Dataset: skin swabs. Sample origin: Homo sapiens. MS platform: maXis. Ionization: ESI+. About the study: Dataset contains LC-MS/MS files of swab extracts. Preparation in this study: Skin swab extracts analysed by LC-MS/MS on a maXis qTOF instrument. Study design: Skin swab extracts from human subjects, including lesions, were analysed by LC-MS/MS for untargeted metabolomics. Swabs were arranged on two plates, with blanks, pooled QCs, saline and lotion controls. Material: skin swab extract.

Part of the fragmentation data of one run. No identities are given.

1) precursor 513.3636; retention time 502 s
strong (>30%): 173.153 228.125 510.345 510.846 511.342 513.363
medium (5-30%): 115.110 117.092 159.134 243.144 330.137 341.834 347.265 365.305 432.968 436.530 445.294 471.098 479.362 487.314 510.910 511.382

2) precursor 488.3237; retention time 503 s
strong (>30%): 488.329
medium (5-30%): 91.072 133.080 140.074 228.119 284.884 286.074 315.293 323.012 333.113 363.218 377.258 389.300 407.190 414.293 427.377 447.325 477.839 485.334 485.486
weak (<5%): 319.076

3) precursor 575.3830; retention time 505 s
strong (>30%): 117.094 227.122 228.124 233.167 273.261 279.186 400.984 516.389 538.787 557.418 572.943 573.428
medium (5-30%): 229.212 329.299 389.254 563.370 573.346

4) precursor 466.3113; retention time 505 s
strong (>30%): 189.149 228.121 284.223 298.338 384.888 413.812 417.245 427.311 429.826 464.518 466.312

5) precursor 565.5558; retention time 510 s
strong (>30%): 282.276 299.304 310.309
medium (5-30%): 110.071 244.105 281.295 283.284 300.307 309.324 311.313 327.338
weak (<5%): 196.791 228.119 248.102 284.292 296.337 298.347 311.263 314.348 365.160 381.294 563.121

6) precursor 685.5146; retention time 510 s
strong (>30%): 261.219 262.224 319.259 685.520
medium (5-30%): 101.061 117.092 118.092 145.125 175.111 175.130 177.123 191.122 193.122 233.183 263.223 301.248 320.269 361.303 377.298 528.307 532.354 667.526

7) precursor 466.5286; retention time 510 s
strong (>30%): 466.528
medium (5-30%): 159.096 214.246 286.766 350.996 425.243
weak (<5%): 165.937 228.110 254.814 262.000 279.085 298.330 381.002 428.996

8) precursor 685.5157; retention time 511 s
strong (>30%): 261.221 319.262
medium (5-30%): 101.057 117.093 175.126 177.123 228.124 231.149 233.157 233.177 251.180 261.151 262.222 309.208 320.262 377.308 378.301 682.122 685.523
weak (<5%): 235.179 301.254 435.345

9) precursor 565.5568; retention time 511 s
strong (>30%): 282.276 310.308
medium (5-30%): 229.120 281.291 283.281 299.309 309.325 311.315 327.338 328.333
weak (<5%): 97.122 98.984 117.047 228.117 228.138 269.243 283.241 298.339 300.300 316.753 446.845 563.860

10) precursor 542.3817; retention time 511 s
strong (>30%): 81.033 115.115 173.154 175.140 233.173 289.234 387.264 429.277 479.001 540.574
medium (5-30%): 83.059 101.097 118.086 206.888 231.197 311.220 347.279 369.281 413.260 475.290 539.561 540.410

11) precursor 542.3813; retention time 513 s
strong (>30%): 81.031 115.112 117.089 160.170 173.153 231.194
medium (5-30%): 129.093 169.193 171.019 174.151 214.154 307.250 311.219 369.269 371.241 419.210 501.001 505.334 539.587 540.424 540.536 542.375

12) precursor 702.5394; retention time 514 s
strong (>30%): 261.219 685.528 699.975
medium (5-30%): 127.145 163.112 177.128 193.125 204.089 219.175 221.120 262.225 309.233 319.258 319.343 337.785 358.155 406.258 686.525 687.546 699.490 700.442 700.505

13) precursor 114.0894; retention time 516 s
strong (>30%): 114.091
medium (5-30%): 113.072

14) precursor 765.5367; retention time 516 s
strong (>30%): 765.546
medium (5-30%): 115.073 115.111 117.091 173.152 175.131 175.166 228.120 231.195 232.193 233.176 291.216 465.343 587.547 762.587 763.437 763.535
weak (<5%): 173.123 174.164 231.173 273.217 431.995

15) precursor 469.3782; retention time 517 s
strong (>30%): 466.531 467.537 469.381
weak (<5%): 155.177 228.119 228.137 239.236 240.224 244.095 269.021 271.116 298.344 348.726 386.767 425.743 433.448 449.826 467.209 467.313

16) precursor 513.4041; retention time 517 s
strong (>30%): 513.409
medium (5-30%): 175.128 177.106 228.120 229.127 262.139 510.395 511.576
weak (<5%): 125.129 186.124 188.123 288.081 301.262 305.244 348.023 363.786 372.807 385.887 420.134 510.343 510.581

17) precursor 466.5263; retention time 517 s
strong (>30%): 466.532
weak (<5%): 154.096 169.892 177.116 205.093 207.082 213.099 228.116 230.121 240.970 254.280 256.828 262.790 270.997 287.832 296.207 297.784 298.346 299.065 300.141 384.072 464.245

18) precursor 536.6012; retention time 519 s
strong (>30%): 138.907 203.862 228.118 281.294 282.271 283.275 298.340 322.096 334.798 379.778 408.785 415.950 453.797
medium (5-30%): 98.984 99.117 205.138 327.180 346.785 363.787 388.317 454.962 534.400

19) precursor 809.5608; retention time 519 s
strong (>30%): 175.145 342.000 773.276 805.591 806.606 807.453 807.606
medium (5-30%): 177.101 229.092 331.169 349.264 354.973 432.864 475.320 607.444 642.398 658.400 722.476 723.516 727.505 807.880 808.044

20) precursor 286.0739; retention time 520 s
strong (>30%): 228.119
medium (5-30%): 80.942 90.976 117.963 135.004 167.970 186.089 200.076 213.083 228.156 229.118 233.898 245.057 261.894 286.075
weak (<5%): 284.345

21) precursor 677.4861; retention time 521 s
strong (>30%): 677.494
medium (5-30%): 331.167
weak (<5%): 83.083 117.089 133.067 153.093 219.014 228.123 233.176 302.170 312.996 332.168 359.772 457.307 467.235 538.314 552.367 559.193 621.381 659.434 674.367 675.842

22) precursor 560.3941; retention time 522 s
strong (>30%): 117.090 118.093 173.153 175.133 228.128 560.395
medium (5-30%): 87.041 115.076 162.074 174.153 213.224 215.198 223.092 227.239 233.173 233.231 256.204 289.201 291.220 465.344 517.132 558.441

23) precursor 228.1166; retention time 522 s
strong (>30%): 228.120
medium (5-30%): 137.963 182.956 183.972
weak (<5%): 171.087

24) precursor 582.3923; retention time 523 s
strong (>30%): 582.401
medium (5-30%): 173.152
weak (<5%): 115.113 228.132 268.268 299.345 322.145 328.393 358.770 377.214 398.283 405.354 416.704 429.289 489.883 501.334 553.016 571.410 579.445 579.662 580.409 580.441

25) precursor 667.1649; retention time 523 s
strong (>30%): 82.944 228.121 356.071 359.021 429.086 430.089 569.282 604.907 648.430 664.088
medium (5-30%): 127.147 210.004 266.998 333.191 342.013 355.066 392.878 433.266 540.411 643.628 663.385 665.442

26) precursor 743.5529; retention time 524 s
strong (>30%): 261.219 319.261
medium (5-30%): 117.091 127.148 135.079 175.129 191.143 193.122 233.174 234.178 251.160 252.174 259.202 262.225 301.253 302.250 309.203 320.264 377.302 378.305 493.389 494.398

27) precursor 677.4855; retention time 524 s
strong (>30%): 677.494
weak (<5%): 157.120 170.091 199.092 205.148 245.001 273.198 331.167 343.144 457.723 497.327 502.330 512.400 533.442 551.310 551.346 552.351 554.393 591.366 593.382 617.374 655.400

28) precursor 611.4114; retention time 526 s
strong (>30%): 87.046 131.109 163.043 193.061 221.141 228.121 230.160 240.231 241.141 244.847 301.209 335.862 405.074 423.372 464.203 485.353 497.837 528.624 537.527 552.634 563.330 607.462

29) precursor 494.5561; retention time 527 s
strong (>30%): 494.563
medium (5-30%): 240.272 270.316 366.245 381.341
weak (<5%): 140.069 235.016 239.005 263.018 271.317 286.076 288.076 307.156 327.097 349.255 350.249 370.138 451.882 475.533 479.399 492.386 492.555

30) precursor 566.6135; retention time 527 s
strong (>30%): 566.622
medium (5-30%): 282.274 310.308 564.635
weak (<5%): 147.100 156.053 228.121 275.042 283.277 298.346 299.301 299.365 309.331 311.306 314.341 316.337 327.333 327.358 421.171 441.317 522.318 563.633

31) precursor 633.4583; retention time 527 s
strong (>30%): 633.457
medium (5-30%): 115.073 117.088 133.083 161.113 227.201 228.113 229.127 250.255 285.168 386.000 418.283 495.362 511.150 521.409 581.331 604.413 631.449
weak (<5%): 259.111 387.238 496.316 579.611

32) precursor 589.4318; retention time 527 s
strong (>30%): 80.947 382.982 587.541
medium (5-30%): 95.087 96.918 133.064 133.080 159.964 228.119 309.217 313.202 323.092 337.166 365.245 367.091 369.786 413.238 430.935 445.278 460.679 548.085 559.325

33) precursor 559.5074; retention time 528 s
strong (>30%): 559.513
medium (5-30%): 228.120
weak (<5%): 103.074 143.108 196.872 218.963 233.157 234.005 244.093 299.083 308.165 346.756 359.086 360.362 363.029 372.236 413.294 441.299 539.615 557.440

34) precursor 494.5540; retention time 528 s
strong (>30%): 125.130 228.120
medium (5-30%): 98.984 165.165 240.258 242.281 259.174 298.347 337.098 351.229 363.803 445.787 459.321 471.785 485.303

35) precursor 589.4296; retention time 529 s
strong (>30%): 228.120 587.550 589.438
medium (5-30%): 89.057 101.072 118.089 178.899 237.161 239.983 263.153 281.116 307.119 320.229 328.241 347.071 385.990 463.312 496.907 530.474 560.874 587.429 587.463

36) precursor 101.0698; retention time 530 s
strong (>30%): 101.070
medium (5-30%): 88.419

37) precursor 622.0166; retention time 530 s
strong (>30%): 150.131 228.119 245.945 274.937 286.182 301.271 305.189 355.256 394.010 413.281 445.280 455.973 468.285 475.999 477.987 561.538 566.625 618.419 619.468 620.416
medium (5-30%): 229.927 538.932

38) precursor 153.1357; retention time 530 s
strong (>30%): 153.138
medium (5-30%): 108.045 111.064

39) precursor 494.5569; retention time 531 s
strong (>30%): 494.561
medium (5-30%): 80.950 83.092 98.979 147.105 167.182 228.119 229.799 257.008 267.270 268.272 269.289 270.313 318.787 323.101 366.255 368.800 379.965 447.010 475.383 479.355 491.541

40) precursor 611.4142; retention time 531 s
strong (>30%): 106.964 115.112 173.149 206.136 228.114 229.785 282.275 288.076 291.199 291.221 293.190 302.205 349.171 355.066 371.219 383.838 414.994 457.334 461.269 505.340 550.621 609.465

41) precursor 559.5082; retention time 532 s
strong (>30%): 228.119
medium (5-30%): 111.081 175.133 181.103 226.099 229.129 245.104 254.828 267.038 277.960 280.936 283.289 308.852 310.067 342.763 357.105 389.242 399.191 409.283 442.268 549.404 557.429

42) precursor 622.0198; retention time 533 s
strong (>30%): 622.025
medium (5-30%): 99.081 101.072 186.963 228.115 240.086 267.929 289.939 331.947 333.920 359.212 381.962 411.967 413.969 433.284 511.259 511.285 540.017 605.205 619.431 619.731 620.407

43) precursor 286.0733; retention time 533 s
strong (>30%): 228.119
medium (5-30%): 97.102 139.952 184.090 192.869 216.110 229.121 243.887 251.179 269.078 284.292

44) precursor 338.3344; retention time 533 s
strong (>30%): 338.338
medium (5-30%): 96.089 111.078 123.113 125.094 194.158 204.016 213.208 244.959 280.114 282.271 303.224 303.301 304.300 321.308 322.327

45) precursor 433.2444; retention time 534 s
strong (>30%): 228.123 229.120
medium (5-30%): 98.914 150.091 164.994 179.006 293.168 301.129 333.140 356.202 410.928 419.183
weak (<5%): 265.069

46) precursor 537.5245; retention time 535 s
strong (>30%): 282.279 299.301
medium (5-30%): 228.121 253.040 281.294 283.279 300.309 309.107 310.103 365.169 421.229 422.230 477.290 478.293 499.270
weak (<5%): 117.073 273.182 284.328 285.015 462.255 490.813 519.320

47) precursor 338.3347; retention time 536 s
strong (>30%): 96.086 100.077 139.110 198.185 251.237 303.197 321.314 322.186
medium (5-30%): 135.118 191.898 232.022 256.817

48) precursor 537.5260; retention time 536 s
strong (>30%): 282.276 299.302 537.530
medium (5-30%): 175.132 228.120 253.041 271.145 281.294 283.276 309.104 318.791 330.171 332.140 365.163 421.223 430.289 453.794 471.793 477.292 478.414 489.801 495.327

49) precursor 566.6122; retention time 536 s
strong (>30%): 566.620
medium (5-30%): 228.120 282.274 298.337 310.305 327.330 564.644
weak (<5%): 115.080 207.143 285.284 296.335 299.309 311.309 314.341 317.185 323.249 326.364 401.372 429.961 507.324 521.975 564.370

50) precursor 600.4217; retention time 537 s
strong (>30%): 228.121
medium (5-30%): 107.970 115.111 164.989 173.158 198.865 217.180 245.126 247.195 263.092 301.787 375.224 377.215 380.858 380.930 429.291 433.193 446.755 447.310 455.198 555.864 560.384

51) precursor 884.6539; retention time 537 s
strong (>30%): 227.196 881.632 882.641
medium (5-30%): 200.859 206.939 227.251 228.137 271.222 316.863 346.024 359.880 418.232 548.312 602.395 647.042 669.237 815.568 829.876 853.603 880.642 881.252 883.012

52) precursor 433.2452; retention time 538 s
strong (>30%): 228.120
medium (5-30%): 128.152 158.965 228.232 229.124 291.019 319.116 347.303 374.734 381.324 387.788 392.985 396.199 431.266
weak (<5%): 232.061 257.078 379.383

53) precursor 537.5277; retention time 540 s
strong (>30%): 282.279 537.529
medium (5-30%): 80.948 98.984 107.967 119.093 173.150 228.117 281.300 283.282 285.334 288.092 299.304 300.025 304.979 309.101 318.790 365.164 453.786 477.287 489.808 534.596

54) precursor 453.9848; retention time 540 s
strong (>30%): 228.119 229.126
medium (5-30%): 83.059 116.067 230.127 249.042 276.801 286.096 287.079 324.185 333.800 451.225 451.373
weak (<5%): 220.837

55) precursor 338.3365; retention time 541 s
strong (>30%): 121.101 251.234 254.868 266.036 277.173 298.034 303.297 320.209 321.288 321.316 322.312

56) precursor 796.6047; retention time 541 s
strong (>30%): 227.199 796.610
medium (5-30%): 97.063 115.111 117.093 158.122 173.148 175.134 176.135 204.152 228.122 228.203 263.207 349.254 614.895 776.559 777.537
weak (<5%): 118.093 420.251 465.314 641.432 764.518

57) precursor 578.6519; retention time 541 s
strong (>30%): 578.658
medium (5-30%): 221.094 225.190 277.031 282.278 313.104 327.332
weak (<5%): 183.215 228.115 297.279 299.303 324.279 338.949 341.327 371.059 371.139 390.208 418.211 523.370 541.440 543.219 576.380

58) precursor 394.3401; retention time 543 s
strong (>30%): 394.345
medium (5-30%): 82.949 228.120
weak (<5%): 189.078 206.887 256.120 322.254

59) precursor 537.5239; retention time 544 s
strong (>30%): 282.282 283.281 489.805 537.531
medium (5-30%): 233.176 271.891 281.301 284.284 284.328 299.082 299.306 300.301 371.099 389.247 421.230 453.780 477.292 478.431 492.376 512.828 534.601 535.364

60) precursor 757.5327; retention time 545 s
strong (>30%): 101.097 103.074 175.136 228.118 298.344 344.313 367.793 431.259 444.239 469.331 479.189 517.314 540.350 557.373 615.432 619.383 641.437 730.957
medium (5-30%): 117.093 436.420 469.302 629.415

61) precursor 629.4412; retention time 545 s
strong (>30%): 115.109 116.115 173.152 175.132 231.197 233.176 243.179
medium (5-30%): 87.084 99.078 117.090 156.146 174.159 186.125 228.114 229.216 232.195 249.194 272.200 281.046 301.211 388.279 545.365

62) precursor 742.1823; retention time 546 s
strong (>30%): 239.094 281.048 299.058 355.067 356.070 429.082 503.105 505.100
medium (5-30%): 147.060 221.081 225.046 266.991 300.094 301.051 324.978 326.972 341.016 359.018 415.038 417.044 430.086 504.109

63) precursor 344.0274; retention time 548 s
strong (>30%): 228.117
medium (5-30%): 223.055 229.132 301.875 303.918 325.214 328.001 342.177
weak (<5%): 240.228
